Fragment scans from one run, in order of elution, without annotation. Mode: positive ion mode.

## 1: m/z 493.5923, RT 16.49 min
243.1276 26,
265.1697 46,
269.1161 121,
270.0880 43,
319.3241 31,
355.1123 24,
381.2466 1000,
382.2342 167,
395.4368 45,
406.3854 28,
408.7575 30,
413.3576 50,
437.1442 27,
447.2513 31,
449.2725 90,
450.3569 28,
470.9135 35,
473.2528 23,
474.3372 42,
475.0955 24,
476.2793 59,
477.6657 23

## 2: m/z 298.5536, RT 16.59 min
107.1156 454,
123.1470 812,
125.1162 282,
135.1769 150,
136.0214 333,
151.1779 207,
155.1143 107,
203.1159 292,
205.0846 351,
206.0522 134,
206.8971 490,
216.9908 208,
226.0815 31,
234.2356 63,
250.9474 31,
251.2122 76,
252.0534 278,
253.1451 1000,
257.2094 432,
268.2408 412,
270.3347 674,
279.0739 792

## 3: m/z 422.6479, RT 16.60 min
120.1250 33,
133.1121 27,
134.1174 440,
135.1358 33,
148.1203 129,
149.1089 23,
162.1009 23,
195.1095 48,
196.0999 23,
266.1928 23,
296.2224 124,
297.3182 50,
321.0470 25,
322.2028 85,
323.2450 35,
336.2758 1000,
337.2658 431,
338.2260 114,
350.2838 105,
351.2719 78,
377.2857 63

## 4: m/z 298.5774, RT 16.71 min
169.0841 294,
186.1777 473,
186.9798 677,
201.0531 270,
236.8030 508,
239.9898 406,
251.1000 1000,
253.0723 454,
270.1835 828,
275.9277 238,
278.0532 355,
279.0538 309,
279.3375 931,
280.1578 57,
280.8342 394

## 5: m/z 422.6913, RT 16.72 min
134.1161 215,
148.1456 101,
162.0872 23,
176.0965 23,
195.0615 29,
296.2938 27,
322.2255 74,
323.3139 31,
336.2421 1000,
337.2588 341,
338.2548 72,
350.2672 91,
351.3007 84,
364.2686 29,
365.2845 24

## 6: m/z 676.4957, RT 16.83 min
218.1412 69,
232.1221 45,
336.1675 440,
337.0949 35,
350.1708 781,
351.1878 99,
352.2687 27,
354.1140 26,
368.2345 53,
449.2469 144,
450.2500 37,
463.2634 253,
464.2389 23,
547.3088 24,
549.2301 74,
563.2649 1000,
564.2788 206,
565.2805 55,
636.5633 22

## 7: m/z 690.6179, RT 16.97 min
218.1207 57,
232.0770 70,
336.1477 26,
350.1927 659,
351.1395 133,
352.2136 25,
364.1961 403,
365.2047 109,
368.2013 64,
382.1562 25,
463.2755 222,
464.2490 43,
477.2395 68,
481.2597 38,
491.3148 23,
547.4629 29,
563.2974 64,
571.3950 32,
577.2881 1000,
578.2723 196,
579.3071 47,
688.3158 70

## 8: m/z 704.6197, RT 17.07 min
210.1000 21,
232.1137 135,
233.0486 22,
250.1340 51,
364.1979 1000,
365.1578 242,
366.1650 46,
382.1516 47,
477.2621 311,
478.2133 38,
479.2130 23,
495.3188 28,
561.5011 91,
562.4667 38,
591.2927 857,
592.2838 194,
593.3137 59

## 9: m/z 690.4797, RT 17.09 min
218.0544 60,
232.1244 88,
250.0806 23,
336.1385 24,
350.1520 757,
351.1649 96,
352.1942 37,
364.1392 350,
365.2190 83,
368.1583 36,
382.2227 56,
463.1877 192,
464.2919 45,
477.3156 95,
481.2888 30,
547.3822 29,
563.2909 36,
577.2823 1000,
578.2700 246,
579.3461 28,
671.3886 24,
688.2571 40

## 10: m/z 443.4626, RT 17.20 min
160.0529 154,
168.9605 163,
233.0989 163,
261.0775 1000,
271.0805 273,
272.2470 138,
287.1079 171,
299.1670 151,
309.2899 145,
311.1932 303,
315.1106 205,
325.3846 134,
329.2051 232,
337.1749 130,
342.2997 162,
379.0395 129,
385.2740 286,
399.1725 303,
412.3763 147,
424.2673 259,
425.2219 615,
427.3032 224

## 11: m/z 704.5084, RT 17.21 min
232.1344 110,
250.1390 35,
350.1651 28,
364.1761 1000,
365.1958 198,
366.2708 27,
382.1853 96,
477.2576 264,
478.2350 62,
561.4874 93,
562.4642 30,
591.2910 847,
592.2474 166,
593.2758 31,
685.4285 24,
687.4947 23

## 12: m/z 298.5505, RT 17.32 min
114.0188 422,
123.0845 225,
149.1159 236,
151.9828 219,
153.0490 99,
186.9274 208,
206.9579 117,
219.1780 916,
223.1451 107,
227.9906 654,
239.1144 187,
252.0802 77,
253.1832 396,
254.2391 81,
255.0862 461,
261.1155 242,
263.9908 142,
270.2512 598,
279.1685 1000,
281.0457 847,
282.2091 254,
291.7715 228

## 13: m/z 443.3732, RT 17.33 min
149.1270 163,
221.0927 181,
261.0837 1000,
262.1454 245,
271.1712 177,
313.2664 182,
359.1101 158,
361.9597 152,
382.2206 210,
385.3594 688,
387.1132 246,
397.1374 346,
399.1992 353,
400.3824 190,
408.3342 229,
414.7466 158,
415.2247 258,
424.2190 466,
425.1631 341,
425.3895 157,
426.2548 349,
435.2322 165

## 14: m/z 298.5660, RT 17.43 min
113.9895 148,
123.1466 287,
140.9279 417,
147.0827 100,
154.9906 413,
167.2090 125,
186.9680 340,
219.1286 426,
220.9278 321,
238.0884 520,
239.1774 102,
250.8027 810,
251.2449 159,
252.9982 187,
253.2001 586,
262.1469 377,
269.3342 256,
273.8656 1000,
275.9280 609,
279.1874 633,
280.2719 256,
281.0844 174

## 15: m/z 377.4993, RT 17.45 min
183.1168 129,
195.1011 57,
197.1640 82,
199.1002 74,
209.1319 62,
213.1274 95,
227.1700 102,
237.1520 53,
239.2556 82,
251.1650 309,
252.1946 93,
253.1898 240,
254.1648 55,
269.2208 82,
279.1698 83,
283.2884 125,
293.1803 1000,
294.1855 209,
295.2233 64,
297.2245 103,
307.1503 178,
335.2140 76

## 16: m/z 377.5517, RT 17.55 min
155.1465 62,
157.0975 111,
183.1020 118,
195.0827 88,
197.1464 93,
199.1273 72,
209.1357 91,
211.1079 109,
213.1898 80,
223.1027 92,
225.2010 81,
227.1091 98,
251.1435 381,
252.1585 75,
253.1917 307,
269.2193 102,
283.1836 169,
293.1845 1000,
294.1699 132,
297.1781 164,
307.1639 205,
359.2107 59

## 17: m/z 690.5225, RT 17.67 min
350.1836 105,
351.2337 32,
364.1808 57,
463.2906 47,
549.4552 1000,
550.4426 442,
577.2807 178,
578.2939 27

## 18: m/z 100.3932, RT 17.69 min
100.4258 187,
100.6659 1000

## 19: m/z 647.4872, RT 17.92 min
234.9849 112,
273.1255 49,
291.0487 141,
329.1392 171,
334.0690 46,
347.1749 180,
348.2088 55,
385.1567 245,
386.1888 148,
441.2726 1000,
442.2094 223,
443.3353 69,
527.3611 43,
535.3241 96,
591.3472 491,
592.3200 148,
596.0726 45,
601.2880 57,
603.3841 82,
607.4197 46,
628.4542 62,
629.3494 59

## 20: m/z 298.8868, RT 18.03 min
133.0602 91,
186.0234 434,
186.9770 272,
202.8034 96,
254.7184 90,
255.8668 165,
268.0042 111,
273.7949 418,
275.3356 101,
279.1441 319,
280.1622 247,
281.1537 116,
283.0587 111,
283.9159 1000,
285.1959 148,
292.7964 111

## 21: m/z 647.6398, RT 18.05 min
198.8682 39,
235.0568 104,
273.1073 90,
291.0589 98,
329.1666 206,
330.2349 44,
347.1436 214,
367.1515 41,
385.1937 523,
386.1965 100,
403.2779 66,
441.2483 1000,
442.2788 265,
443.3318 89,
479.2311 44,
535.2729 124,
591.3242 460,
592.3087 205,
593.4625 39,
628.6456 39,
630.3884 41,
633.3455 38

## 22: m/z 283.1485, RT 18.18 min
135.1413 69,
149.1199 63,
163.1587 85,
184.0246 1000,
201.9774 504,
202.9927 159,
205.9540 72,
207.9653 91,
210.0202 88,
212.0296 67,
219.9683 130,
224.9387 66,
241.8521 362,
247.2125 224,
248.2295 84,
251.1156 72,
259.8551 205,
260.7323 126,
263.1422 66,
265.2740 394,
273.7495 137,
280.0252 71

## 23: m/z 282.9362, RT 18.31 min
134.1161 140,
151.0174 103,
163.1476 115,
167.0461 103,
184.0577 1000,
202.0098 674,
202.9240 147,
211.8605 107,
220.0366 219,
239.8290 242,
241.8439 309,
242.8345 111,
247.1587 689,
259.7871 385,
260.9717 143,
261.9591 209,
263.1658 257,
264.1009 118,
265.1779 203,
266.0038 168,
266.9506 120,
280.7376 103

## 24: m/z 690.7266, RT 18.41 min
350.1910 110,
351.1921 34,
364.1342 27,
463.2550 51,
549.5133 1000,
550.4436 363,
571.3711 39,
577.3524 136,
578.2969 25,
688.3270 31

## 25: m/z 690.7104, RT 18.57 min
350.1990 172,
351.1676 40,
352.1106 29,
364.2087 92,
365.2251 26,
368.1267 34,
463.2544 74,
477.1830 26,
549.0432 34,
549.4829 1000,
550.4695 310,
571.4339 41,
577.2681 222,
578.2522 72,
579.1606 34,
591.1987 29,
611.3645 26,
612.7379 26,
643.4847 42,
644.5267 42,
659.4144 35,
688.3763 34

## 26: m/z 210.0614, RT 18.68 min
109.0216 556,
165.9595 549,
189.9625 1000,
191.0052 649,
192.0809 555,
208.1590 820

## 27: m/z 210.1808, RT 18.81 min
165.1778 268,
186.0559 427,
189.9029 483,
190.9295 321,
191.9297 579,
206.9592 271,
207.9099 1000

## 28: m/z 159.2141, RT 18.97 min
115.0023 447,
116.0645 249,
128.8978 184,
139.8343 149,
141.9689 1000,
149.9240 779

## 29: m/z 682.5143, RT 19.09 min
200.0879 103,
210.1257 1000,
211.1750 94,
228.1248 652,
342.1559 45,
448.6783 29,
455.2646 92,
456.2875 102,
473.1586 29,
483.8351 31,
559.5330 36,
560.2720 34,
569.2784 257,
570.1945 112,
578.9900 54,
630.8472 46,
647.2634 46,
654.3508 103,
664.1487 55,
668.2841 47,
679.2892 37,
680.8996 31

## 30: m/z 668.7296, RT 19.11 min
196.0498 147,
200.1414 90,
210.1076 1000,
211.1262 169,
214.0890 165,
224.0949 74,
228.1459 348,
230.2403 56,
426.9056 60,
441.3123 84,
442.1482 55,
455.2548 120,
555.2438 515,
556.3115 162,
557.1779 51,
600.9131 50,
630.6489 102,
635.6027 65,
637.0594 142,
640.2318 123,
649.9166 88,
655.4904 68

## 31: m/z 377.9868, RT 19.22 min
129.0992 187,
142.0225 151,
145.1484 176,
157.0848 520,
159.1149 972,
171.0755 558,
173.1378 187,
197.1068 289,
199.1006 296,
209.1712 171,
229.2253 206,
239.1207 219,
249.1199 149,
251.1210 438,
253.1336 1000,
255.2202 149,
259.1047 146,
267.1740 215,
283.1280 164,
293.1885 673,
295.1952 541,
309.2082 652

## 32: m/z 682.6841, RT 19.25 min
196.1199 60,
200.1750 154,
210.1127 1000,
211.1190 84,
228.1281 560,
229.1749 53,
282.1346 72,
428.0532 48,
455.2004 377,
461.9936 52,
473.0439 114,
561.8346 50,
569.3744 344,
570.3982 70,
625.4914 75,
626.0532 66,
636.9591 47,
638.3889 79,
654.2779 201,
655.3226 58,
655.5388 62,
669.4569 108

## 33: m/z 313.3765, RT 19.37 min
109.0352 596,
136.1107 302,
137.1478 466,
159.0842 615,
216.9593 577,
221.0214 439,
225.9327 1000,
238.1468 515,
257.2092 673,
269.8656 446,
271.0565 512,
277.1731 521,
283.7408 329,
285.0508 370,
289.7628 326,
294.0608 406,
296.3683 378,
298.2717 492,
303.1154 474,
305.1156 376,
309.1778 371,
311.8638 385

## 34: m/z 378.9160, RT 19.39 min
157.0840 1000,
159.0531 594,
331.7982 209,
337.7297 93,
362.8607 240

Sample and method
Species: Fungi
Mass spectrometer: amaZon X
Study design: Crude extracts of many fungal strains isolated from plant root endosphere were profiled by UPLC-ESI-MS/MS for chemotaxonomy. Each run is a different strain in pure culture.
Preparation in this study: Crude extracts of fungal strains in pure culture analysed by UPLC-ESI-MS/MS on an amaZon X ion trap.
Run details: material: crude extract of pure fungal culture; method: UPLC-ESI-MS/MS, amaZon X; setting: root endosphere isolate
Dataset: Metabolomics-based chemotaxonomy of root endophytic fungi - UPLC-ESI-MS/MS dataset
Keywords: Endophytes, Fungi
Accession: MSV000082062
